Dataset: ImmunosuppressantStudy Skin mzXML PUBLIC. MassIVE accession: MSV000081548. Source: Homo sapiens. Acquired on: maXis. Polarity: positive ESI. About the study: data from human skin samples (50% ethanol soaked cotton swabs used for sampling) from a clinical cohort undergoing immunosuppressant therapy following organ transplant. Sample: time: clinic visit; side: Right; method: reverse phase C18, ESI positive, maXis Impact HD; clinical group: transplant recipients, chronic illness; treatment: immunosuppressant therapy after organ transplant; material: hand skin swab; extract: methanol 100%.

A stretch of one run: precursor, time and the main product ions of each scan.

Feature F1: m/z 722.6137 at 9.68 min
{"mz_array": [133.0854, 167.1078, 183.1049, 195.0980, 199.1643, 227.2008, 235.1355, 241.2145, 255.2295, 256.2378, 269.2483, 270.2500, 283.2641, 284.2664, 285.2784, 297.2749, 311.3033, 327.2793, 359.2158, 435.2930, 719.5459, 720.5503], "intensity_array": [11, 10, 10, 13, 11, 34, 10, 10, 34, 10, 21, 11, 100, 29, 10, 11, 14, 10, 10, 11, 35, 16]}

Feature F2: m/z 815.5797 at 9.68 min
{"mz_array": [133.0872, 167.0709, 173.1545, 185.1343, 201.0073, 207.1292, 225.0401, 231.1970, 239.1302, 313.0872, 430.2766, 441.2692, 501.2861, 503.2836, 503.3116, 504.3553, 531.3212, 557.3428, 601.4512, 812.5819, 813.5780, 815.5775], "intensity_array": [14, 13, 29, 11, 10, 10, 11, 20, 14, 10, 10, 12, 30, 10, 11, 10, 11, 10, 10, 10, 45, 100]}

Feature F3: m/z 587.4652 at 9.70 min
{"mz_array": [83.0516, 100.0789, 147.1114, 149.1295, 165.0914, 181.0856, 193.1209, 211.1408, 233.1149, 255.2321, 261.1464, 262.1553, 283.2597, 285.1756, 303.1927, 331.2242, 332.0520, 332.2288, 584.4985, 584.8961, 585.5070, 587.4627], "intensity_array": [3, 3, 3, 3, 3, 3, 4, 3, 7, 10, 7, 4, 4, 3, 4, 100, 3, 16, 3, 5, 3, 21]}

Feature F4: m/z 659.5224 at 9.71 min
{"mz_array": [133.1084, 135.1148, 152.1137, 158.8451, 177.1650, 179.1053, 249.1077, 309.2404, 309.2787, 310.2806, 317.1744, 318.1746, 321.1679, 332.1899, 345.2033, 347.2202, 348.2229, 359.3086, 361.2356, 656.5322, 657.5058, 659.5208], "intensity_array": [5, 4, 4, 4, 5, 4, 8, 6, 9, 6, 23, 5, 6, 4, 9, 100, 17, 4, 23, 8, 15, 35]}

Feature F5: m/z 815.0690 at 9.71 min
{"mz_array": [115.1129, 151.0765, 152.0793, 173.1533, 233.1700, 248.0089, 307.2636, 313.2774, 369.2575, 429.2816, 475.2900, 501.2821, 504.3044, 531.3363, 533.3472, 551.3365, 670.4562, 738.4889, 745.5137, 811.5794, 812.5786, 815.0712], "intensity_array": [11, 7, 7, 21, 8, 8, 11, 7, 7, 8, 7, 9, 9, 8, 9, 8, 7, 7, 7, 12, 9, 100]}

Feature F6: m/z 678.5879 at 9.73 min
{"mz_array": [119.0867, 139.0764, 145.0998, 165.0974, 177.1142, 227.2002, 228.2092, 233.1772, 255.2326, 269.2490, 283.2639, 284.2680, 293.1754, 345.2369, 363.2130, 364.2130, 418.2599, 607.3938, 675.5173, 676.5232, 676.7758, 678.5849], "intensity_array": [9, 9, 8, 9, 9, 46, 12, 9, 70, 13, 100, 30, 11, 9, 32, 8, 8, 8, 27, 23, 8, 11]}

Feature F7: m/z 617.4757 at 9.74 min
{"mz_array": [101.0693, 139.1095, 195.0636, 195.0988, 275.1251, 277.1421, 279.1571, 303.1994, 305.1821, 309.2789, 311.0645, 331.2252, 333.2047, 334.2162, 347.2183, 348.2279, 349.2291, 417.3278, 558.0438, 615.4808, 615.5821, 617.4744], "intensity_array": [8, 7, 12, 14, 10, 9, 23, 8, 10, 9, 7, 7, 16, 10, 46, 21, 10, 9, 7, 13, 10, 100]}

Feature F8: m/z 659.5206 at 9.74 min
{"mz_array": [99.0437, 109.0555, 151.1117, 179.1037, 309.2715, 315.1616, 317.1706, 318.1764, 319.1716, 343.2130, 345.2035, 345.2388, 347.2205, 348.2180, 349.2007, 361.2347, 362.2387, 373.2461, 375.2472, 439.2137, 657.5103, 659.5180], "intensity_array": [9, 8, 13, 9, 19, 9, 32, 11, 11, 9, 10, 8, 56, 10, 12, 100, 15, 10, 10, 8, 24, 77]}

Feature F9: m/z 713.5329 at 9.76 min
{"mz_array": [90.9781, 311.2908, 361.2362, 373.2044, 375.2153, 397.2382, 399.2078, 401.2284, 402.2353, 403.2441, 429.2568, 430.2551, 431.2728, 432.2871, 683.4507, 710.0061, 710.5593, 710.6560, 710.9289, 711.5113, 711.5463, 713.5307], "intensity_array": [12, 17, 11, 19, 11, 9, 11, 100, 14, 18, 14, 11, 50, 15, 10, 10, 19, 15, 10, 26, 26, 47]}

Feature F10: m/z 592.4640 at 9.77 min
{"mz_array": [89.0565, 126.1012, 133.0876, 179.1052, 195.9730, 214.1667, 235.1154, 241.2188, 247.9789, 255.2290, 269.2589, 277.1484, 283.1378, 299.1405, 311.1414, 360.3360, 421.3033, 463.2129, 589.4779, 590.3653, 590.4448, 592.4639], "intensity_array": [10, 12, 11, 11, 12, 11, 11, 13, 13, 25, 15, 13, 16, 11, 14, 11, 13, 11, 17, 12, 13, 100]}

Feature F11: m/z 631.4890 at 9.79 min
{"mz_array": [123.0418, 197.1127, 199.1758, 227.1996, 247.2389, 255.2312, 256.2313, 269.2504, 283.2624, 291.1515, 293.1680, 317.1733, 319.1864, 337.2784, 345.2051, 347.2192, 347.2817, 348.2238, 395.3679, 412.3632, 629.4980, 631.4908], "intensity_array": [3, 3, 3, 12, 3, 17, 4, 4, 13, 3, 3, 4, 8, 3, 6, 100, 3, 16, 3, 3, 5, 28]}

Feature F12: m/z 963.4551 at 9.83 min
{"mz_array": [89.0594, 115.0787, 119.0519, 133.0856, 145.0681, 147.0468, 149.0493, 159.1033, 163.0789, 167.0551, 177.1133, 189.0951, 207.1038, 208.1058, 239.0957, 251.1296, 299.0620, 301.0582, 355.0749, 959.6844, 961.6929, 963.4546], "intensity_array": [17, 14, 38, 100, 19, 29, 22, 15, 45, 19, 29, 21, 71, 11, 17, 35, 15, 16, 15, 11, 12, 13]}

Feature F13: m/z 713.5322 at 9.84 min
{"mz_array": [80.9489, 141.0914, 167.1042, 193.1184, 221.1381, 273.1906, 279.1550, 313.1624, 317.1769, 333.1609, 345.2415, 361.2405, 400.2282, 401.1729, 401.2303, 402.2341, 403.2336, 411.3642, 431.2786, 432.2778, 711.5218, 713.5323], "intensity_array": [3, 4, 4, 4, 3, 3, 3, 3, 4, 3, 3, 3, 3, 3, 100, 31, 9, 4, 20, 7, 5, 48]}

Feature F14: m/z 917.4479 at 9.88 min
{"mz_array": [89.0602, 115.0753, 119.0516, 133.0857, 147.0476, 159.1016, 163.0790, 177.1122, 189.0916, 191.0730, 203.1286, 207.1040, 233.1201, 239.0927, 251.0547, 251.1303, 299.0603, 309.2787, 355.0669, 913.6666, 914.6443, 915.6783], "intensity_array": [22, 24, 57, 100, 37, 18, 78, 43, 21, 18, 18, 61, 30, 24, 19, 47, 19, 31, 21, 19, 28, 45]}

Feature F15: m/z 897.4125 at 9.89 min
{"mz_array": [89.0582, 119.0520, 133.0858, 134.0921, 145.0691, 147.0459, 163.0784, 167.0553, 177.1107, 189.0941, 191.0782, 195.0547, 203.1285, 207.1043, 221.1397, 225.0436, 233.1670, 239.0953, 251.1311, 299.0617, 698.5325, 895.6404], "intensity_array": [44, 49, 100, 26, 32, 84, 57, 29, 52, 20, 19, 23, 20, 76, 21, 40, 20, 27, 27, 35, 19, 22]}

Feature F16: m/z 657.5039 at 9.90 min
{"mz_array": [93.0733, 95.0472, 135.1149, 193.0623, 197.0841, 227.2029, 245.1945, 270.2776, 281.2447, 283.2621, 315.1523, 317.1709, 318.1765, 335.1767, 343.2241, 345.2002, 347.2144, 348.2224, 361.2285, 375.2501, 655.4838, 657.5004], "intensity_array": [7, 9, 8, 8, 9, 10, 7, 9, 17, 9, 21, 100, 25, 8, 9, 16, 42, 14, 12, 9, 15, 56]}

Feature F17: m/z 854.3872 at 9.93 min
{"mz_array": [89.0603, 115.0725, 119.0528, 120.0619, 133.0824, 147.0481, 163.0805, 167.0559, 177.1100, 190.0997, 207.1031, 213.1155, 239.0980, 249.1495, 281.0501, 295.1100, 295.1592, 356.0753, 851.5296, 851.6355, 852.5080, 852.6306], "intensity_array": [51, 54, 100, 39, 42, 90, 94, 35, 70, 44, 53, 39, 34, 34, 55, 48, 33, 48, 70, 37, 37, 57]}
